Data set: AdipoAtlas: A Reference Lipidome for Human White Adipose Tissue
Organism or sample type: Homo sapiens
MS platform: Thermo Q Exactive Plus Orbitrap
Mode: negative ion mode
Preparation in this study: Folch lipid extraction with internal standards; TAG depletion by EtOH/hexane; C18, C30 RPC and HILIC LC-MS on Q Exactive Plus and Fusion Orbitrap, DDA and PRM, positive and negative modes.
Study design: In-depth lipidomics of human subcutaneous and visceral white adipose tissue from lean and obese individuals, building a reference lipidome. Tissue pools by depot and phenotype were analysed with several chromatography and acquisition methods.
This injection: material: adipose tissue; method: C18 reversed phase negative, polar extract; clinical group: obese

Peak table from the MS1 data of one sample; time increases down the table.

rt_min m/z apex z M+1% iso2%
22.36 712.838 3.8e4 - - -
22.37 134.865 1.1e6 - - -
22.37 594.854 5.0e4 - - -
22.39 420.900 3.8e4 - - -
22.39 988.757 3.8e4 - - -
22.40 158.978 1.1e6 - - -
22.40 514.893 5.1e5 - - -
22.40 582.881 3.4e5 - - -
22.40 998.787 1.6e5 - - -
22.40 566.903 1.2e5 - - -
22.40 854.830 5.2e4 - - -
22.41 134.865 1.1e6 - - -
22.41 698.622 8.3e5 1 45 29
22.41 725.641 3.7e5 1 38 12
22.41 786.843 8.2e4 - - -
22.41 822.628 8.2e4 1 50 -
22.41 776.638 7.7e4 1 54 -
22.41 734.647 6.0e4 1 46 -
22.41 1000.794 4.4e4 - - -
22.41 662.643 3.7e4 - - -
22.46 157.872 3.8e4 - - -
22.47 436.877 1.0e5 - - -
22.47 526.866 7.6e4 - - -
22.47 640.839 7.0e4 - - -
22.47 370.886 5.9e4 - - -
22.49 181.976 3.6e4 - - -
22.54 134.865 1.1e6 - - -
22.54 158.978 1.1e6 - - -
22.54 776.813 4.2e4 - - -
22.55 296.890 1.1e5 - - -
22.56 354.909 4.5e4 - - -
22.57 718.855 1.3e5 - - -
22.57 512.878 1.3e5 - - -
22.57 390.892 1.1e5 - - -
22.58 458.868 4.5e4 - - -
22.67 216.937 5.0e4 - - -
22.67 515.896 5.0e4 1 42 -
22.69 160.976 1.7e5 - - -
22.69 265.950 7.7e4 - - -
22.70 438.874 4.2e4 - - -
22.71 158.978 1.1e6 - - -
22.71 158.975 5.9e5 - - -
22.71 650.868 2.0e5 - - -
22.71 1012.803 9.0e4 1 56 26
22.71 366.875 4.8e4 - - -
22.72 498.916 1.2e5 1 22 -
22.72 572.851 1.0e5 - - -
22.72 197.963 8.4e4 - - -
22.72 181.976 4.0e4 - - -
22.72 583.884 3.7e4 - - -
22.73 447.909 4.5e4 1 47 -
22.76 216.937 5.1e4 - - -
22.79 159.975 7.8e4 - - -
22.80 112.983 6.1e4 - - -
22.80 522.914 4.3e4 - - -
22.82 146.966 8.5e4 - - -
22.83 298.887 7.3e4 - - -
22.83 160.935 4.5e4 - - -
22.85 521.913 1.1e5 - - -
22.85 401.925 1.0e5 - - -
22.85 228.903 6.9e4 - - -
22.85 323.909 4.0e4 - - -
22.86 333.938 1.3e5 - - -
22.86 116.921 6.1e4 - - -
22.86 443.897 3.7e4 - - -
22.87 102.957 5.5e5 - - -
22.87 511.884 3.6e4 - - -
22.88 594.843 5.6e4 - - -
22.88 570.837 4.3e4 - - -
22.88 590.902 4.0e4 - - -
22.89 115.921 4.4e5 - - -
22.89 101.934 4.1e4 - - -
22.89 662.842 3.8e4 - - -
22.91 537.900 7.0e4 - - -
22.92 442.894 4.4e5 - - -
22.92 536.884 1.4e5 - - -
22.92 504.864 1.2e5 - - -
22.92 604.872 1.2e5 - - -
22.92 634.890 7.1e4 - - -
22.92 574.848 4.3e4 - - -
22.93 352.912 8.7e4 - - -
22.93 458.879 8.6e4 - - -
22.93 469.913 8.3e4 - - -
22.93 708.826 5.1e4 - - -
22.93 808.834 3.8e4 - - -
22.94 137.035 6.7e4 - - -
22.95 526.855 5.5e4 - - -
22.96 502.850 5.4e4 - - -
22.96 704.815 4.0e4 - - -
22.97 588.898 8.2e5 - - -
22.97 656.885 3.9e5 - - -
22.97 510.881 3.7e5 - - -
22.97 376.903 1.4e5 - - -
22.97 782.831 7.0e4 1 22 36
22.97 568.840 6.9e4 - - -
22.97 216.937 5.4e4 - - -
22.98 520.910 1.1e6 - - -
22.98 134.865 1.0e6 - - -
22.98 100.933 3.1e5 - - -
22.98 646.856 1.8e5 - - -
22.98 444.891 1.3e5 - - -
22.98 792.860 1.2e5 - - -
22.98 714.844 1.1e5 - - -
22.98 432.865 7.5e4 - - -
22.98 1026.819 6.0e4 1 68 25
22.98 605.888 5.4e4 - - -
22.98 434.862 4.8e4 - - -
22.98 702.878 4.6e4 - - -
22.99 636.828 5.1e4 - - -
23.00 580.865 9.1e4 - - -
23.01 578.869 3.0e5 - - -
23.01 500.853 7.4e4 - - -
23.03 205.014 4.4e4 - - -
23.05 648.853 5.5e4 - - -
23.07 165.979 2.0e5 - - -
23.11 850.818 4.4e4 - - -
23.12 158.978 1.1e6 - - -
23.12 860.847 7.3e4 - - -
23.12 104.021 4.6e4 - - -
23.12 205.014 4.5e4 - - -
23.12 662.830 3.7e4 - - -
23.13 134.865 8.7e5 - - -
23.13 928.835 3.8e4 - - -
23.16 181.976 4.0e4 - - -
23.16 239.060 3.5e4 - - -
23.18 724.872 2.1e5 - - -
23.18 672.859 7.7e4 - - -
23.20 848.771 3.7e4 - - -
23.21 216.937 4.7e4 - - -
23.23 158.978 1.0e6 - - -
23.24 740.846 4.5e4 - - -
23.24 716.840 4.2e4 - - -
23.35 112.983 5.4e4 - - -
23.40 181.976 4.3e4 - - -
23.40 364.877 6.6e4 - - -
23.40 134.047 4.7e4 - - -
23.45 589.901 8.6e4 - - -
23.45 186.982 5.6e4 - - -
23.56 160.976 1.6e5 - - -
23.56 216.937 4.2e4 - - -
23.59 112.999 3.9e4 - - -
23.68 1323.932 4.5e4 1 86 -
23.70 205.014 5.4e4 - - -
23.71 160.976 1.6e5 - - -
23.75 158.978 1.1e6 - - -
23.79 160.976 1.6e5 - - -
23.83 205.014 3.5e4 - - -
23.85 216.937 3.5e4 - - -
23.92 158.978 1.0e6 - - -
23.95 594.843 3.7e4 - - -
23.96 782.831 6.2e4 - - -
23.97 657.888 4.7e4 - - -
23.97 636.827 4.0e4 - - -
23.97 850.818 3.6e4 - - -
23.98 112.999 3.9e4 - - -
23.98 181.976 3.6e4 - - -
24.00 702.878 3.6e4 - - -
24.08 160.976 1.6e5 - - -
24.10 205.014 4.3e4 - - -
24.12 158.978 1.2e6 - - -
24.13 160.976 1.9e5 1 5 -
24.16 113.989 2.1e5 - - -
24.17 205.014 5.1e4 - - -
24.17 138.987 5.0e4 - - -
24.19 160.976 1.9e5 - - -
24.21 105.017 9.0e4 - - -
24.21 204.017 4.6e4 - - -
24.24 205.014 5.6e4 - - -
24.27 160.976 1.8e5 - - -
24.33 761.597 7.3e4 - - -
24.34 160.976 1.7e5 - - -
24.34 112.999 4.3e4 - - -
24.35 216.937 6.0e4 - - -
24.37 181.976 3.7e4 - - -
24.46 724.872 2.3e5 - - -
24.46 333.938 1.1e5 - - -
24.46 718.855 9.6e4 - - -
24.46 672.859 8.0e4 - - -
24.47 646.856 1.8e5 - - -
24.47 792.860 1.3e5 - - -
24.47 401.925 7.4e4 - - -
24.47 572.851 6.7e4 - - -
24.47 860.847 6.7e4 - - -
24.47 640.839 5.6e4 - - -
24.47 366.875 4.1e4 - - -
24.47 928.835 3.9e4 - - -
24.47 708.826 3.9e4 - - -
24.47 594.854 3.6e4 - - -
24.48 566.903 1.3e5 - - -
24.48 714.844 1.1e5 1 16 -
24.48 137.024 9.2e4 - - -
24.48 568.840 5.9e4 - - -
24.48 526.866 5.8e4 - - -
24.48 522.914 4.4e4 - - -
24.48 434.862 3.7e4 - - -
24.48 570.837 3.7e4 - - -
24.48 588.898 8.3e5 - - -
24.48 656.885 4.0e5 1 12 -
24.48 604.872 1.3e5 - - -
24.48 634.890 8.1e4 1 24 18
24.48 786.843 6.1e4 - - -
24.48 556.874 4.5e4 - - -
24.48 590.902 3.5e4 - - -
24.49 364.877 6.1e4 - - -
24.49 530.867 3.7e4 - - -
24.50 432.865 5.8e4 - - -
24.51 160.976 1.9e5 - - -
24.51 112.983 5.6e4 - - -
24.51 181.976 3.6e4 - - -
24.52 782.831 7.9e4 - - -
24.52 420.900 4.3e4 - - -
24.52 594.843 4.2e4 - - -
24.53 520.910 1.2e6 1 10 -
24.53 510.881 3.8e5 1 10 30
24.53 578.869 2.9e5 - - -
24.53 582.881 2.7e5 - - -
24.53 498.916 1.4e5 - - -
24.53 589.901 9.6e4 - - -
24.53 504.864 8.1e4 - - -
24.53 469.913 7.3e4 - - -
24.53 537.900 6.3e4 - - -
24.53 263.877 5.0e4 - - -
24.53 605.888 4.8e4 - - -
24.53 702.878 4.8e4 - - -
24.53 740.846 4.6e4 - - -
24.53 850.818 4.6e4 - - -
24.53 502.850 4.5e4 - - -
24.53 716.840 4.1e4 - - -
24.53 704.815 3.6e4 - - -
24.55 650.868 1.8e5 - - -
24.55 580.865 8.6e4 - - -
24.55 500.853 6.5e4 - - -
24.55 636.828 5.2e4 - - -
24.55 526.855 5.1e4 - - -
24.55 515.897 4.3e4 - - -
24.57 648.853 5.7e4 - - -
24.57 854.830 3.7e4 - - -
24.61 160.976 1.9e5 - - -
24.67 205.014 5.1e4 - - -
24.72 160.976 1.9e5 - - -
24.74 204.124 1.0e5 - - -
24.74 204.017 4.8e4 - - -
24.77 205.014 5.7e4 - - -
24.79 160.976 2.1e5 - - -
24.88 187.942 8.7e4 - - -
24.89 138.019 7.9e4 - - -
24.92 181.976 4.2e4 - - -
24.94 160.976 1.8e5 - - -
24.98 112.982 4.3e4 - - -
24.99 160.976 1.9e5 - - -
25.11 134.865 8.9e5 - - -
25.12 216.937 5.2e4 - - -
25.12 181.976 4.1e4 - - -
25.12 444.891 1.5e5 - - -
25.13 112.983 4.8e4 - - -
25.15 160.976 1.9e5 - - -
25.15 170.944 1.2e5 - - -
25.15 181.976 3.8e4 - - -
25.18 116.921 4.8e4 - - -
25.19 160.976 1.8e5 - - -
25.26 636.828 5.7e4 - - -
25.29 526.855 6.0e4 - - -
25.30 181.976 4.0e4 - - -
25.31 160.976 1.9e5 - - -
25.31 134.865 8.6e5 - - -
25.31 323.909 3.9e4 - - -
25.31 595.859 3.7e4 - - -
25.37 160.976 2.0e5 - - -
25.37 928.834 4.9e4 - - -
25.37 181.976 3.5e4 - - -
25.38 112.999 4.2e4 - - -
25.43 181.976 3.5e4 - - -
25.47 181.976 4.3e4 - - -
25.49 160.976 2.0e5 - - -
25.49 127.040 3.7e4 - - -
25.65 160.976 2.0e5 - - -
25.66 488.887 4.8e4 - - -
25.69 333.938 1.4e5 - - -
25.69 322.893 3.5e4 - - -
25.71 511.884 4.0e4 - - -
25.72 570.837 4.7e4 - - -
25.73 469.913 9.5e4 - - -
25.74 714.844 1.3e5 1 17 -
25.74 401.925 1.0e5 - - -
25.75 160.976 2.0e5 - - -
25.75 112.999 4.1e4 - - -
25.76 134.865 9.5e5 - - -
25.77 112.983 4.9e4 - - -
25.77 181.976 4.4e4 - - -
25.78 605.888 5.8e4 - - -
25.79 298.887 7.7e4 - - -
25.81 568.840 7.1e4 - - -
25.82 134.865 9.3e5 - - -
25.82 782.831 9.9e4 - - -
25.87 432.865 7.4e4 - - -
25.87 172.941 4.8e4 - - -
25.88 114.990 7.7e4 - - -
25.89 459.884 3.6e4 - - -
25.90 157.012 1.7e5 - - -
25.93 160.976 2.0e5 - - -
25.97 160.976 2.2e5 - - -
25.97 638.824 3.8e4 - - -
26.02 250.965 6.0e4 - - -
26.08 181.976 4.2e4 - - -
26.10 160.976 2.0e5 - - -
26.11 102.957 5.7e5 - - -
26.11 374.906 4.6e5 - - -
26.11 240.929 1.8e5 - - -
26.12 594.843 5.8e4 - - -
26.19 512.878 1.4e5 1 10 -
26.19 292.987 5.9e4 - - -
26.20 306.919 7.0e5 - - -
26.20 458.868 5.6e4 - - -
26.20 434.862 5.1e4 - - -
26.21 578.869 3.4e5 - - -
26.21 725.876 3.6e4 - - -
26.23 160.976 2.0e5 - - -
26.27 502.850 5.3e4 - - -
26.27 364.877 7.3e4 - - -
26.28 134.865 1.0e6 - - -
26.29 230.900 5.5e4 - - -
26.32 160.976 2.0e5 - - -
26.33 181.976 4.5e4 - - -
26.33 112.999 4.4e4 - - -
26.39 228.903 6.8e4 - - -
26.42 238.932 5.6e5 - - -
26.42 500.852 8.6e4 - - -
26.42 704.815 4.3e4 - - -
26.42 716.839 3.8e4 - - -
26.43 510.881 4.5e5 - - -
26.43 296.890 1.2e5 - - -
26.43 537.900 8.0e4 - - -
26.43 648.853 7.0e4 - - -
26.44 160.976 2.0e5 - - -
26.47 134.865 9.3e5 - - -
26.51 134.865 9.5e5 - - -
26.51 443.897 4.0e4 - - -
26.52 104.954 2.1e5 - - -
26.52 160.976 1.9e5 - - -
26.56 366.874 4.8e4 - - -
26.57 160.976 2.0e5 - - -
26.59 134.865 9.8e5 - - -
26.60 390.881 3.7e4 - - -
26.63 160.976 2.1e5 - - -
26.68 134.865 9.8e5 - - -
26.69 308.916 2.4e5 - - -
26.69 299.919 4.8e4 - - -
26.72 442.894 4.4e5 - - -
26.72 160.976 1.9e5 - - -
26.72 454.927 6.6e4 - - -
26.73 376.903 1.5e5 - - -
26.73 263.877 7.9e4 - - -
26.73 216.937 6.7e4 - - -
26.73 506.861 5.3e4 - - -
26.73 428.961 4.4e4 - - -
26.74 646.856 2.0e5 - - -
26.74 580.865 1.1e5 - - -
26.78 134.865 1.0e6 - - -
26.78 360.974 5.8e4 - - -
26.82 160.976 1.9e5 - - -
26.85 172.929 3.5e4 - - -
26.87 401.885 5.6e4 - - -
26.92 134.865 1.0e6 - - -
26.92 112.983 4.9e4 - - -
26.94 160.976 2.1e5 - - -
27.00 134.865 1.0e6 - - -
27.03 157.872 3.9e4 - - -
27.04 216.937 5.4e4 - - -
27.05 172.958 5.3e4 - - -
27.06 226.963 4.0e4 - - -
27.07 119.947 7.4e4 - - -
27.08 112.983 6.1e4 - - -
27.08 174.952 3.6e4 - - -
27.10 134.865 1.0e6 - - -
27.10 160.976 2.0e5 - - -
27.14 776.813 4.9e4 - - -
27.14 496.949 4.0e4 - - -
27.16 160.976 1.9e5 - - -
27.20 134.865 1.0e6 - - -
27.21 307.922 3.9e4 - - -
27.23 160.976 2.1e5 - - -
27.24 181.976 4.5e4 - - -
27.25 265.950 8.0e4 - - -
27.26 134.865 1.1e6 - - -
27.26 155.874 9.8e4 - - -
27.33 231.931 1.8e5 - - -
27.33 572.851 1.3e5 - - -
27.34 134.865 1.1e6 - - -
27.35 160.976 2.0e5 - - -
27.35 112.988 5.9e4 - - -
27.37 174.951 3.5e4 - - -
27.40 436.877 1.3e5 - - -
27.40 451.291 9.8e4 - - -
27.40 318.952 7.0e4 - - -
27.40 438.874 4.8e4 - - -
27.41 181.976 4.8e4 - - -
27.42 112.988 6.4e4 - - -
27.42 556.874 4.4e4 - - -
27.43 588.898 9.9e5 - - -
27.43 129.976 3.3e5 - - -
